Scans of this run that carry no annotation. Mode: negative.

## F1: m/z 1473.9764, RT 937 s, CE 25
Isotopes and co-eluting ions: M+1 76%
78.9578 189
152.9949 358
279.2328 999
281.2480 150
305.2491 148
415.2256 350
433.2364 127
695.4659 167
721.4807 163
1473.9742 555

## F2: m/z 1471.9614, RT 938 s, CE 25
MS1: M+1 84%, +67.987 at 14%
78.9581 69
152.9951 213
279.2328 934
281.2490 178
301.2255 71
415.2257 281
853.4418 230
855.4548 231
1209.7333 40
1471.9624 999

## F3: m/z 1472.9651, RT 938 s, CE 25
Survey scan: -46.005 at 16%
152.9951 242
279.2328 863
280.2365 225
281.2487 173
415.2254 239
853.4443 117
854.4404 143
855.4509 112
856.4595 161
1472.9666 999

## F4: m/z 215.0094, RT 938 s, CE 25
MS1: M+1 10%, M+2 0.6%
214.9608 7
214.9705 6
215.0093 999
215.0483 5
215.0582 7
215.1279 9

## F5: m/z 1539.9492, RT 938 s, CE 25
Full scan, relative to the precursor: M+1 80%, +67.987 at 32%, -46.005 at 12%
152.9951 138
279.2328 761
281.2492 233
415.2261 205
420.4640 108
555.2841 115
853.4423 227
855.4539 243
1387.3909 101
1471.9575 999

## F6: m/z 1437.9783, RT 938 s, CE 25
78.9580 276
152.9950 542
267.2327 349
279.2327 999
281.2492 335
301.2097 235
415.2256 444
683.4701 220
697.4820 200
1437.9716 469

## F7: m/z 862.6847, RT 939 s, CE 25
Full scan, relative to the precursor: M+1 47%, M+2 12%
110.9382 91
168.0418 100
227.1252 270
301.2191 149
345.3351 90
422.1554 86
514.7512 97
832.6364 136
847.6616 999
862.6890 710

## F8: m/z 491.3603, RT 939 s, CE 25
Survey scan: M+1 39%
110.9448 215
294.0660 167
301.2121 999
415.2609 184

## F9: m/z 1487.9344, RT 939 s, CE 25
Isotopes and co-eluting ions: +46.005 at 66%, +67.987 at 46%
130.0713 166
199.1240 164
279.2331 694
301.2176 999
415.2277 347
564.0436 160
695.6149 181
1487.9227 609

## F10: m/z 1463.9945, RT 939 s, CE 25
78.9577 243
152.9947 346
279.2328 999
295.2641 210
301.2068 153
415.2260 467
433.2406 129
695.4669 304
711.4927 176
1399.6438 140

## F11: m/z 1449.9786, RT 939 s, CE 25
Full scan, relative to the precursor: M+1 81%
78.9579 200
152.9950 350
279.2328 999
280.2361 67
281.2483 221
415.2255 399
433.2361 138
695.4659 218
697.4811 217
1449.9795 257

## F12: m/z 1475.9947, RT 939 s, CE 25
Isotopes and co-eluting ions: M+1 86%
78.9579 204
152.9950 371
279.2328 999
281.2481 100
307.2642 149
415.2256 412
433.2362 146
695.4662 190
723.4968 175
1475.9944 297

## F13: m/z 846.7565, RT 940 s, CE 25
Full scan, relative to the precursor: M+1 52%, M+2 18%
79.0145 106
168.0236 109
206.8897 111
253.2172 121
281.2486 999
693.1217 106
729.1346 114
747.6783 112
786.6536 149

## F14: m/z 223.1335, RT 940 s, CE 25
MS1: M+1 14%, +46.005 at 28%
86.0060 155
118.0833 160
151.1128 154
162.8926 328
179.0706 287
179.1075 400
181.1228 319
190.8889 213
223.1337 999

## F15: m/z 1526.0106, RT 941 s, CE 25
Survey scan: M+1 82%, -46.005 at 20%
78.9578 341
152.9947 509
279.2328 999
281.2481 222
307.2633 206
309.2800 221
415.2260 418
433.2349 163
723.4973 140
1526.0022 315

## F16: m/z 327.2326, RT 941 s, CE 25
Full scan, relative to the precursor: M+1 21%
75.0077 441
83.8672 278
84.9437 273
110.9314 319
281.2489 360
283.2422 999
296.2547 273
301.2223 817

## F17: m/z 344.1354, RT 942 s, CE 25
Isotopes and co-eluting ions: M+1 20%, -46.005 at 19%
168.0364 981
301.2241 961
305.2624 999

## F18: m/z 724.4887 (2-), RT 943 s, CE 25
152.9948 137
279.2329 999
280.2348 186
281.2477 418
301.2358 130
314.1413 120
415.2273 237
436.1248 138
664.7886 124
1318.9491 136

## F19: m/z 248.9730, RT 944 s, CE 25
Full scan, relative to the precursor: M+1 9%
112.9848 9
248.9730 999

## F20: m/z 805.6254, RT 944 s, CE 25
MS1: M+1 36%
212.9937 216
278.2145 176
281.2462 368
282.2518 226
301.2128 178
425.8585 187
627.5245 999
745.5502 358
759.6154 549
803.4108 181

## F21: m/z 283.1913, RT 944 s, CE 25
144.8949 108
237.8033 101
239.2005 111
258.2923 90
259.2226 87
265.1807 204
283.1948 999

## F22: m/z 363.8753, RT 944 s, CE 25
94.1063 211
144.8375 219
159.1947 223
202.9283 573
203.9306 383
301.2136 999

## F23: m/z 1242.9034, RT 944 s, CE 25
78.9577 315
152.9944 999
283.2636 325
301.2215 659
437.2665 235
449.8145 196
523.5631 210
601.5762 240
665.5901 193
1242.8931 872

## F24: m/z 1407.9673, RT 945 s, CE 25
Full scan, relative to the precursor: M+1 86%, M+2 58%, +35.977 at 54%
110.9447 270
152.9956 479
239.2355 288
279.2325 900
301.2173 709
375.2298 999
415.2244 469
655.4747 416
692.0928 280
695.4696 406

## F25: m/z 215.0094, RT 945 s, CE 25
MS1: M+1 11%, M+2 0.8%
214.9605 9
215.0093 999
215.0586 7
215.1280 10

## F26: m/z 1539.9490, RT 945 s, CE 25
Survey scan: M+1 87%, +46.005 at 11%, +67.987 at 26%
152.9946 149
279.2325 583
281.2473 122
301.2379 407
415.2249 185
573.3019 103
853.4384 247
855.4479 171
972.5423 96
1471.9633 999

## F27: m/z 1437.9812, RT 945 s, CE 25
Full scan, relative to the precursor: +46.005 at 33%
78.9579 341
152.9946 489
267.2336 352
279.2331 999
281.2490 208
403.2236 106
415.2231 437
683.4671 176
695.4717 191
697.4865 137

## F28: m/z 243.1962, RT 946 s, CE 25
83.0507 79
146.9610 98
174.9551 402
197.1911 76
225.1505 251
243.1978 999

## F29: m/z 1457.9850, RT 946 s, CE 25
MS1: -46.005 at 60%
78.9578 290
152.9945 249
239.2370 238
279.2320 726
281.2474 216
375.2285 999
415.2276 279
697.4871 290
703.4594 231
1457.9694 574

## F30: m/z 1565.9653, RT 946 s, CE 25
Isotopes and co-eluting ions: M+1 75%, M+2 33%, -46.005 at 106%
98.2697 417
185.5520 448
213.9057 377
231.2911 418
279.2327 593
350.6862 398
715.7041 413
853.4703 400
859.1724 412
1497.9685 999

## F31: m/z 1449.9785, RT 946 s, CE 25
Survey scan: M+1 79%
78.9579 203
152.9950 356
279.2328 999
280.2362 91
281.2483 205
415.2256 405
433.2362 143
695.4662 242
697.4808 239
1449.9791 293

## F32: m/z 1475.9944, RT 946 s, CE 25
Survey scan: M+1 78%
78.9579 210
152.9950 397
279.2329 999
281.2481 150
307.2642 138
415.2256 423
433.2355 168
695.4659 174
723.4972 174
1475.9922 371

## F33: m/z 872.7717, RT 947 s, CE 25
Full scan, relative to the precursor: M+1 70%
110.9303 166
112.9849 205
279.2328 999
367.3578 247
503.3484 135
785.6140 200

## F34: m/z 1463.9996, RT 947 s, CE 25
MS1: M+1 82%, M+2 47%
78.9581 289
152.9951 445
227.1340 203
279.2323 999
295.2643 197
415.2248 357
433.2336 138
695.4685 202
711.4974 244
1463.9880 358

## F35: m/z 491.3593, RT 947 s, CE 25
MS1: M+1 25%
81.0580 614
91.1199 789
97.8972 748
104.1299 764
151.8648 653
228.1908 963
228.2122 902
301.2267 999

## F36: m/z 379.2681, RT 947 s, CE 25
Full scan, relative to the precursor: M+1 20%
168.0491 451
220.9580 391
248.1158 371
301.2342 999

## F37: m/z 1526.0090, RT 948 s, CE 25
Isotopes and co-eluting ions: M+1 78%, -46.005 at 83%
78.9579 396
152.9949 757
279.2331 999
281.2486 180
307.2649 177
309.2794 164
415.2245 457
433.2350 199
723.4991 226
1526.0039 487

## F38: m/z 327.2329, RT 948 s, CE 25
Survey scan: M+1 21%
82.9952 361
283.2427 999

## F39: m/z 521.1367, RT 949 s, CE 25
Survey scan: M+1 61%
86.4774 790
93.4109 879
110.9395 929
231.2813 999
356.9520 885

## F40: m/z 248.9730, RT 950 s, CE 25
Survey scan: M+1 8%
112.9846 6
248.9730 999

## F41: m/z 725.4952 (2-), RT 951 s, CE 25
110.9466 80
152.9954 145
229.6627 90
279.2328 808
280.2357 203
281.2482 999
282.2527 155
415.2269 205
955.8876 78
1360.5709 82

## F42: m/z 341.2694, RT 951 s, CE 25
75.0077 927
149.9982 168
234.2031 152
239.0412 506
254.7911 178
281.0885 505
283.2635 410
297.2432 704
301.2267 999
341.2714 312

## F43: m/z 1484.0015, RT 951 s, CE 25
78.9582 249
152.9957 460
279.2335 999
301.2184 536
401.2454 497
403.2630 589
415.2276 363
695.4650 274
731.5005 343
1483.9817 468

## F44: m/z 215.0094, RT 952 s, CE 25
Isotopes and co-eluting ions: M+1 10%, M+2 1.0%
214.9596 7
215.0093 999
215.0478 7
215.0571 6
215.1275 9

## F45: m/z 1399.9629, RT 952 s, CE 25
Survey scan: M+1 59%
78.9579 415
152.9951 676
253.2174 278
255.2330 999
279.2322 774
281.2479 440
391.2234 500
415.2256 216
671.4644 679
1399.9534 894

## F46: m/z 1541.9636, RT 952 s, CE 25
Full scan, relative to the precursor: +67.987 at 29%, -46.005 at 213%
88.1425 93
110.9297 108
117.4900 105
119.8552 91
231.2375 114
279.2333 370
281.2484 227
855.4542 291
1473.9666 999
1519.1801 103

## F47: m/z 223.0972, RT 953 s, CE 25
85.0613 187
107.9475 200
146.8982 214
162.8933 225
179.1069 586
181.1228 514
190.8864 362
223.0965 999

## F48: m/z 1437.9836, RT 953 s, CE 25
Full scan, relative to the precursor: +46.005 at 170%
144.8960 491
152.9958 570
279.2328 999
301.2030 899
301.2430 906
337.2964 492
418.2437 456
546.5430 456
921.0646 511
1330.4735 495

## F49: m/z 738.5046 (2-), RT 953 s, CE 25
152.9948 139
279.2329 999
280.2366 147
281.2489 315
301.2236 104
303.2327 102
307.2640 291
309.2798 147
415.2237 233
738.5078 110

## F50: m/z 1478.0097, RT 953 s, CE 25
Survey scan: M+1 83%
78.9579 247
152.9950 404
279.2329 999
281.2484 197
307.2644 155
415.2258 415
433.2361 152
697.4817 170
723.4974 170
1478.0105 361

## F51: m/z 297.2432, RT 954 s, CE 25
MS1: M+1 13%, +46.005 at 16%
156.6092 29
297.2429 999

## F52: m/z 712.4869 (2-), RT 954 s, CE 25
152.9944 119
253.2159 173
255.2324 345
279.2328 999
280.2343 136
281.2489 706
282.2532 100
301.2149 249
415.2254 170
450.5242 83

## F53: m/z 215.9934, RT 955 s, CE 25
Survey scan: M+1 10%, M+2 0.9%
144.0080 20
215.9929 999

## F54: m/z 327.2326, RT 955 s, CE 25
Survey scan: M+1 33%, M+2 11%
84.0019 157
96.9934 174
143.8291 192
178.1045 188
204.9336 164
283.2403 479
301.2281 999
316.0793 175
327.2280 834

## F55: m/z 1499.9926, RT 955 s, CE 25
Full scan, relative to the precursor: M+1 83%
78.9578 189
152.9950 411
279.2329 999
281.2482 346
301.2346 133
415.2253 315
417.2405 108
433.2364 111
697.4805 112
1499.9945 657

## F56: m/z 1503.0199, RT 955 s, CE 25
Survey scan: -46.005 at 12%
78.9579 336
152.9948 643
279.2329 999
281.2478 211
301.2070 159
305.2480 150
307.2649 350
415.2260 369
433.2347 170
723.4968 380

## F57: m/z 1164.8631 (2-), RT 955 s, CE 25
152.9949 143
279.2328 999
280.2357 250
281.2485 930
282.2518 149
415.2244 270
417.2392 116
725.4926 186
725.9935 248
726.4879 79

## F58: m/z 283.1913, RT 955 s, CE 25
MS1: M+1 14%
197.2137 108
239.2025 147
265.1819 202
283.1938 999

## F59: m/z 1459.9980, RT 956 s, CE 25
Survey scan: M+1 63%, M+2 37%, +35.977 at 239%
78.9579 563
279.2330 825
281.2476 366
375.2317 894
375.4161 295
377.2472 686
415.2322 400
697.4801 424
1445.4708 329
1459.9838 999

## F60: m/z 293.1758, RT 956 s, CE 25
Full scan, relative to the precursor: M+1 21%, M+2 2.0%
193.1595 153
220.1468 166
221.1544 657
228.0620 31
236.1050 999
249.1872 87
293.1778 599

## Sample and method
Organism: Mus musculus
Mass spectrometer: Thermo Q Exactive Plus Orbitrap
Preparation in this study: Liver lipids extracted by MTBE/methanol/water, dried under nitrogen; reversed-phase C18 UPLC; Q Exactive Plus, positive and negative ESI, MS1 200-1800, HCD MS2; LipidSearch identification.
Material: liver
Method: negative mode, reversed phase C18
Treatment: 24 h fasting then N-acetylcysteine
Time: 3 h NAC
Genotype: wild type
Study: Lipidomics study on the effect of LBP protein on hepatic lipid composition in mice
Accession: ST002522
